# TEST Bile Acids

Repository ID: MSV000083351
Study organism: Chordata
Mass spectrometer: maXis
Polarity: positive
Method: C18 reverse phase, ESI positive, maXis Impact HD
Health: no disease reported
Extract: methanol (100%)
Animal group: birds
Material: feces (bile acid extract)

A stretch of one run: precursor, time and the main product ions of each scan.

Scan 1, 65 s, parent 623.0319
Mass	Abundance
623.032	100
558.017	30
541.008	12
540.006	94
477.989	34
475.994	18
455.987	18
415.974	11
413.979	11
393.970	19

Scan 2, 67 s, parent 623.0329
Mass	Abundance
623.032	100
558.017	30
541.009	11
540.006	90
477.989	33
475.994	22
455.988	17
415.972	11
413.976	11
393.971	20

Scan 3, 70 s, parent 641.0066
Mass	Abundance
641.013	14
638.041	9
631.499	10
602.025	100

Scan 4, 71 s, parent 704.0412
Mass	Abundance
645.006	8
644.014	100
622.057	5
602.019	15
582.020	7
440.027	4
408.869	5

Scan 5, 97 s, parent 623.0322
Mass	Abundance
623.032	100
558.018	31
541.012	11
540.006	98
477.990	36
475.994	20
455.987	17
415.972	12
413.978	13
393.971	19

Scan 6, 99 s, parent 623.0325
Mass	Abundance
623.032	100
558.018	33
541.008	11
540.006	98
477.990	36
475.995	20
455.988	19
415.973	11
413.976	13
393.970	21

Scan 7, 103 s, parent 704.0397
Mass	Abundance
645.015	10
644.011	100
622.030	5
602.023	22
582.017	9
440.895	4

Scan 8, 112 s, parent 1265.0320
Mass	Abundance
645.020	22
644.202	5
644.009	100
622.031	13

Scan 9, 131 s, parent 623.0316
Mass	Abundance
623.031	100
558.016	34
541.010	11
540.006	96
477.989	38
475.992	21
455.986	19
415.971	14
413.976	13
393.970	23

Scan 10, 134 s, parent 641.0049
Mass	Abundance
604.017	11
603.020	35
602.026	100
582.016	12
540.010	15
426.923	10

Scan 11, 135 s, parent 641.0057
Mass	Abundance
602.021	100
540.001	13
220.043	12

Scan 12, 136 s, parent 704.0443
Mass	Abundance
645.011	16
644.015	100
622.044	9
603.035	6
602.024	19
582.029	11
513.823	5
448.949	6
381.025	6
326.909	5

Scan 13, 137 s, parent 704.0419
Mass	Abundance
665.968	4
645.023	15
644.012	100
637.983	5
622.031	6
602.019	16
581.878	4

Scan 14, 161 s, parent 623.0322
Mass	Abundance
623.033	100
558.017	32
541.010	13
540.007	96
477.989	40
475.994	21
455.987	19
415.972	14
413.977	14
393.971	23

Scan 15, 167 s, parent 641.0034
Mass	Abundance
603.016	27
602.021	100
584.169	11
582.018	15
540.017	23
520.002	11
507.490	10
461.082	10
435.981	10

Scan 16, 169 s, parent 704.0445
Mass	Abundance
685.965	4
645.007	19
644.013	100
622.040	6
602.020	11
582.008	4
412.064	5
283.164	5

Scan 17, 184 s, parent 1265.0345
Mass	Abundance
645.015	19
644.011	100
622.031	12
132.987	4

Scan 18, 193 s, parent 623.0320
Mass	Abundance
623.032	100
558.017	32
540.006	84
477.989	31
475.994	21
455.988	17
415.973	12
413.978	12
393.970	19
331.955	10

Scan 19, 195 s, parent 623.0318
Mass	Abundance
623.032	100
558.015	27
541.009	10
540.006	93
477.989	35
475.992	20
455.987	15
415.971	13
413.976	13
393.969	19

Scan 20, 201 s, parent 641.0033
Mass	Abundance
641.011	11
622.033	20
603.030	16
602.022	100
540.011	18
517.984	13
453.993	9
267.901	9

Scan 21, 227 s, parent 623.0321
Mass	Abundance
623.032	100
558.016	31
541.008	12
540.006	99
477.989	37
475.994	21
455.988	20
415.972	12
413.977	12
393.969	19

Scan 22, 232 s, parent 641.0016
Mass	Abundance
603.031	20
602.024	100
582.027	12
576.977	10
528.945	14
518.002	16
501.996	11
376.843	9
181.081	11

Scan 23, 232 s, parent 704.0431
Mass	Abundance
645.003	17
644.012	100
554.061	6
352.124	5
303.110	5
270.819	5

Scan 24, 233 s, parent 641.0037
Mass	Abundance
622.040	14
603.020	13
602.018	100
471.423	14
379.994	10
332.691	14
176.971	10

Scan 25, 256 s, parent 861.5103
Mass	Abundance
575.344	34
574.341	100
557.333	28
556.330	71
538.319	44
521.311	18
520.308	52
502.299	52
255.210	23
238.074	23

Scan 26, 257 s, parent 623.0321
Mass	Abundance
623.032	100
558.017	31
541.008	11
540.007	97
477.990	34
475.993	22
455.988	18
415.972	12
413.977	14
393.971	18

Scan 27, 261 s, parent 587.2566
Mass	Abundance
587.258	100
569.217	6
558.011	16
551.226	11
536.302	5
502.307	6
491.336	11
455.323	4
415.320	11
283.159	4

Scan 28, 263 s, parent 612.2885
Mass	Abundance
612.289	100
610.266	10
595.284	9
594.271	9
578.317	6
574.214	6
571.261	9
489.285	6
472.313	11
471.310	21

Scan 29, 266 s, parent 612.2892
Mass	Abundance
612.291	100
610.268	11
595.283	23
594.275	22
589.268	7
576.270	10
574.221	7
571.261	11
558.014	9
294.028	7

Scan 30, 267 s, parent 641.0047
Mass	Abundance
622.030	14
603.029	17
602.020	100
559.291	11
400.985	13

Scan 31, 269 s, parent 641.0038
Mass	Abundance
640.995	32
622.043	24
602.028	100
528.293	17
346.123	17
336.940	19
272.090	16
214.995	17

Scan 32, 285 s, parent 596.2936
Mass	Abundance
596.292	100
594.249	5
579.285	7
578.279	23
576.241	5
560.267	6
558.230	6
456.314	6
455.314	14
294.031	5

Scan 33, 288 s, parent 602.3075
Mass	Abundance
602.310	100
600.295	15
598.296	2
596.295	9
592.231	2
560.271	2
558.243	2
546.275	2
504.313	2
255.214	3

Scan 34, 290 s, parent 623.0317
Mass	Abundance
623.033	100
558.016	34
541.012	12
540.006	97
477.991	40
475.993	23
455.989	19
415.972	15
413.978	14
393.972	20

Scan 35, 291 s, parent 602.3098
Mass	Abundance
602.307	100
600.299	6
599.285	6
594.247	4
558.289	4
558.225	4
504.313	8

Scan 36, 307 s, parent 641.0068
Mass	Abundance
602.018	100
598.305	23
582.009	21
561.242	30
539.994	24
255.198	20
151.975	17
111.083	19
102.067	20

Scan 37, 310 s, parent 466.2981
Mass	Abundance
466.303	62
341.283	80
323.273	73
208.063	54
189.166	31
177.129	40
163.149	31
149.133	47
135.117	63
126.021	100

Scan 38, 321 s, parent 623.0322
Mass	Abundance
623.032	95
558.016	33
541.008	12
540.007	100
477.989	40
475.994	27
455.988	17
415.972	12
413.976	15
393.970	24

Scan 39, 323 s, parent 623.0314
Mass	Abundance
623.032	100
558.017	34
541.009	10
540.006	98
477.991	42
475.994	24
455.987	20
415.973	13
413.977	15
393.971	23

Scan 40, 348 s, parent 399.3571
Mass	Abundance
393.984	4
354.943	4
298.299	5
297.298	25
296.293	100
289.960	4
247.927	6
151.983	6
133.968	17
115.961	15

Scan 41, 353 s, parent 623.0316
Mass	Abundance
623.033	92
558.018	30
541.008	13
540.006	100
477.990	37
475.994	24
455.987	19
415.972	14
413.977	15
393.969	22

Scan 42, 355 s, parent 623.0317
Mass	Abundance
623.031	98
558.017	34
540.006	100
477.990	36
475.992	20
455.988	19
415.973	14
413.976	13
393.970	20
331.954	10

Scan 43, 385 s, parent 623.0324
Mass	Abundance
623.032	100
558.016	35
541.008	11
540.006	97
477.990	37
475.993	20
455.988	18
415.973	16
413.976	13
393.970	18

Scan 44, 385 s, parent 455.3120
Mass	Abundance
455.310	100

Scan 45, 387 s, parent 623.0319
Mass	Abundance
623.032	96
558.017	32
540.006	100
477.989	41
475.994	21
455.988	19
415.971	15
413.977	17
393.971	22
331.953	15

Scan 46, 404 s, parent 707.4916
Mass	Abundance
707.490	100
645.004	1
239.137	1
186.080	2
185.079	5
184.072	36
177.109	1
133.088	1
124.999	2
106.031	1

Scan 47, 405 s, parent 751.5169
Mass	Abundance
751.521	100
729.913	3
602.030	6
390.924	3
266.032	3
184.072	11

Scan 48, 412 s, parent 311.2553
Mass	Abundance
311.256	100
309.324	6
303.179	10
157.110	4
131.933	5

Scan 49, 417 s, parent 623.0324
Mass	Abundance
623.032	100
558.018	32
540.006	94
477.990	37
475.993	22
455.987	19
415.972	12
413.977	13
393.971	21
331.954	11

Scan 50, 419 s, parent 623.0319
Mass	Abundance
623.032	100
558.015	37
541.009	14
540.007	100
477.990	39
475.993	25
455.986	23
415.974	18
413.977	15
393.972	27

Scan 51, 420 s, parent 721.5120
Mass	Abundance
721.509	100
666.479	4
551.178	3
542.485	9
270.151	3
267.925	3
189.170	4
186.079	3
184.075	7
134.967	4

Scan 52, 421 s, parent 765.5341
Mass	Abundance
765.534	100
721.943	4
677.945	4
451.182	4
444.949	5
293.992	5
185.077	7
184.073	37
177.112	4
104.106	6

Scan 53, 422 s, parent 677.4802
Mass	Abundance
677.482	40
186.079	1
185.074	6
184.074	100
125.000	2

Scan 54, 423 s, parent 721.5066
Mass	Abundance
721.508	100
666.479	5
542.483	4
185.082	2
184.071	5
133.088	2

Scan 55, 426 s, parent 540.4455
Mass	Abundance
328.207	21
327.197	48
311.296	12
284.181	8
283.176	17
195.124	9
189.006	5
177.111	32
137.100	5
133.087	100

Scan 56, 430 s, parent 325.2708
Mass	Abundance
325.270	100
272.846	4
264.267	9
248.873	5
193.054	4
184.078	10
159.012	4
149.939	5

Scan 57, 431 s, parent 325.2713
Mass	Abundance
325.271	100
184.072	15

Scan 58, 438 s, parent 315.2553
Mass	Abundance
265.270	13
264.267	49
236.234	5
213.110	3
200.201	7
191.138	4
185.076	5
184.074	100
124.998	8
104.110	3

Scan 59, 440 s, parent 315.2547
Mass	Abundance
266.276	3
265.272	13
264.268	62
236.239	2
200.206	3
185.076	9
184.073	100
125.001	9

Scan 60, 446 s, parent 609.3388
Mass	Abundance
609.338	100
607.319	3
348.181	6
347.188	21
329.177	10
327.163	4
309.170	4
209.071	3
123.041	4
95.091	4

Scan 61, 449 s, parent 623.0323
Mass	Abundance
623.031	99
558.018	30
540.006	100
477.990	40
475.994	21
455.986	20
415.973	15
413.977	15
393.971	25
331.953	13

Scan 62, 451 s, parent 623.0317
Mass	Abundance
623.032	100
558.016	33
541.011	11
540.006	100
477.989	36
475.993	21
455.986	17
415.974	14
413.976	15
393.972	19

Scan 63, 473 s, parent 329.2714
Mass	Abundance
285.168	6
265.276	20
264.270	57
213.132	5
208.142	6
184.075	100
180.054	6
135.118	8
125.000	12
124.085	5

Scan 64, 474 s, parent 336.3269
Mass	Abundance
309.904	4
265.275	5
264.268	58
205.193	4
185.085	6
184.074	100
161.130	5
124.999	21
119.088	4
98.987	7

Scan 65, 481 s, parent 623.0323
Mass	Abundance
623.033	98
558.017	36
541.009	13
540.006	100
477.990	36
475.993	24
455.988	20
415.974	15
413.977	12
393.972	21

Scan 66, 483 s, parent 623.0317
Mass	Abundance
623.032	96
558.016	36
540.007	100
477.990	44
475.996	25
455.987	18
415.973	16
413.977	14
393.972	25
331.954	13

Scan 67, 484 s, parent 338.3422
Mass	Abundance
338.341	17
265.273	5
264.269	24
257.264	12
256.264	100
185.080	4
184.073	36
134.097	3
125.001	5
102.092	3

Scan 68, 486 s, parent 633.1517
Mass	Abundance
633.150	100
373.091	10
357.069	28
356.071	14
301.056	14
300.063	11
299.063	14
285.009	9
225.043	25
223.065	20

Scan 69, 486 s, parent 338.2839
Mass	Abundance
338.283	37
326.913	4
265.271	10
264.269	70
256.267	6
236.233	6
195.096	4
184.072	100
134.098	12
124.999	13

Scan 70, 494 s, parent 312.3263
Mass	Abundance
312.325	100
277.286	5
209.118	5
167.144	5

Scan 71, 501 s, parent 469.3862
Mass	Abundance
469.386	100
428.232	4
269.109	4
177.022	4
142.132	4

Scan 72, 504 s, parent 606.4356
Mass	Abundance
606.445	16
546.404	15
434.289	25
323.172	28
322.168	100
304.152	16
280.148	15
276.158	71
207.102	17
182.128	11

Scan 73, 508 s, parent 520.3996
Mass	Abundance
408.274	13
296.150	18
278.137	30
251.152	16
250.143	100
232.134	26
219.104	10
209.121	10
191.107	24
149.094	19

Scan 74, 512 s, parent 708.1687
Mass	Abundance
708.167	100
442.292	6
373.100	7
361.029	10
356.069	12
287.006	7
226.043	6
223.064	6
185.078	8
184.074	54

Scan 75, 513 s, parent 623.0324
Mass	Abundance
623.032	100
558.018	30
541.008	11
540.006	91
477.989	35
475.995	19
455.988	17
415.973	11
413.978	14
393.971	20

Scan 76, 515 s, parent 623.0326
Mass	Abundance
623.032	100
558.017	29
541.010	12
540.006	99
477.990	40
475.993	20
455.989	18
415.972	11
413.976	13
393.971	20

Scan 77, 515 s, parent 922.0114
Mass	Abundance
922.011	100
582.242	6
564.230	6
529.309	9
528.302	25
527.300	29
472.245	15
471.238	24
416.178	23
415.175	37

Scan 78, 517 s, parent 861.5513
Mass	Abundance
675.354	8
581.235	13
563.226	13
528.307	19
527.300	52
472.241	25
471.239	74
416.180	23
415.175	100
267.123	8

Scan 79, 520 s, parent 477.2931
Mass	Abundance
414.259	6
365.164	13
310.106	12
309.102	32
271.059	14
254.049	13
253.041	100
191.149	5

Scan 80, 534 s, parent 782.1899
Mass	Abundance
782.193	83
361.021	10
358.059	11
357.068	27
355.069	24
301.062	13
300.068	13
299.061	19
223.060	11
184.074	100

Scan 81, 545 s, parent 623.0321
Mass	Abundance
623.032	94
558.017	31
541.009	12
540.006	100
477.990	37
475.994	19
455.987	18
415.972	11
413.977	14
393.971	20

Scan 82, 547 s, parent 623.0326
Mass	Abundance
623.033	96
558.018	31
541.009	11
540.006	100
477.989	36
475.994	20
455.987	18
415.973	13
413.977	14
393.971	20

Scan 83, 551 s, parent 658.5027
Mass	Abundance
658.501	100
656.493	7
547.378	6
546.382	21
503.528	4
487.007	5
435.259	4
434.250	12
322.132	7
299.256	5

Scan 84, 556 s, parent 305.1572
Mass	Abundance
305.156	100
219.060	6
148.090	5
145.075	5

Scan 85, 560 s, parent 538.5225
Mass	Abundance
536.606	3
365.176	2
299.311	2
283.284	10
282.280	45
281.297	3
265.272	24
264.269	100
253.272	3
252.268	12

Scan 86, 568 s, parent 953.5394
Mass	Abundance
732.418	14
731.416	24
676.359	20
675.355	42
620.294	15
619.292	41
564.231	32
563.229	100
415.176	15
163.113	17

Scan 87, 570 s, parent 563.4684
Mass	Abundance
517.460	16
327.334	14
310.312	100
283.281	15
282.277	90
237.113	27
219.173	15
209.118	55
201.092	18
159.085	12

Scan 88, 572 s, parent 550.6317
Mass	Abundance
550.628	100
548.048	6
298.346	6
296.257	7
282.282	10
280.122	6
195.102	9
193.010	7
189.168	6
177.093	9

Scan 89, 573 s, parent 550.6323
Mass	Abundance
550.629	100
548.052	6
547.347	6
530.470	5
445.013	5
424.982	5
298.345	6
295.276	7
193.011	6
142.002	5

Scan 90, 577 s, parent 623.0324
Mass	Abundance
623.033	100
558.018	29
540.007	97
477.988	42
475.994	20
455.988	20
415.973	12
413.976	12
393.972	21
331.955	13

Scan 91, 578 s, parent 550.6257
Mass	Abundance
550.627	100
549.038	6
494.005	8
455.201	5
394.095	7
299.347	6
298.345	9
282.274	8
267.940	6
223.205	6

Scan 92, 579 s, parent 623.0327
Mass	Abundance
623.032	96
558.016	32
540.007	100
477.990	43
475.993	21
455.988	22
415.973	15
413.976	17
393.970	23
331.954	13

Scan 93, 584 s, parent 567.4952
Mass	Abundance
567.494	100
565.266	5
564.382	5
327.340	8
311.314	17
310.311	56
299.305	16
283.283	23
282.279	84
281.294	12

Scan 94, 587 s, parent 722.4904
Mass	Abundance
685.436	48
664.456	20
663.453	41
608.394	32
607.390	84
552.331	35
551.328	100
496.269	26
495.266	84
439.202	17

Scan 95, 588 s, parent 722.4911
Mass	Abundance
685.435	48
664.456	18
663.453	38
608.394	30
607.391	75
552.332	34
551.328	100
496.268	31
495.265	100
439.204	18

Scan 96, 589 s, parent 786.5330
Mass	Abundance
663.454	19
608.392	10
607.396	27
552.334	14
551.330	41
496.274	14
495.266	29
184.074	9
125.081	21
124.087	100

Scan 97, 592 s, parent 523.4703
Mass	Abundance
523.469	100
521.255	3
481.506	4
443.904	4
208.141	3
178.024	3
159.067	3
157.043	3
118.970	4

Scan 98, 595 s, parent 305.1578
Mass	Abundance
305.159	100
303.175	9
303.142	13
212.245	7
211.964	7
207.070	6
133.099	5

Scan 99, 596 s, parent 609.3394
Mass	Abundance
609.338	100
607.228	4
367.178	5
356.060	6
355.063	8
325.317	5
299.312	4
299.054	4
167.058	7
133.103	6

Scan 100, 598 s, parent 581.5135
Mass	Abundance
581.510	100
579.503	4
310.308	4
308.302	4
290.935	4
282.277	7
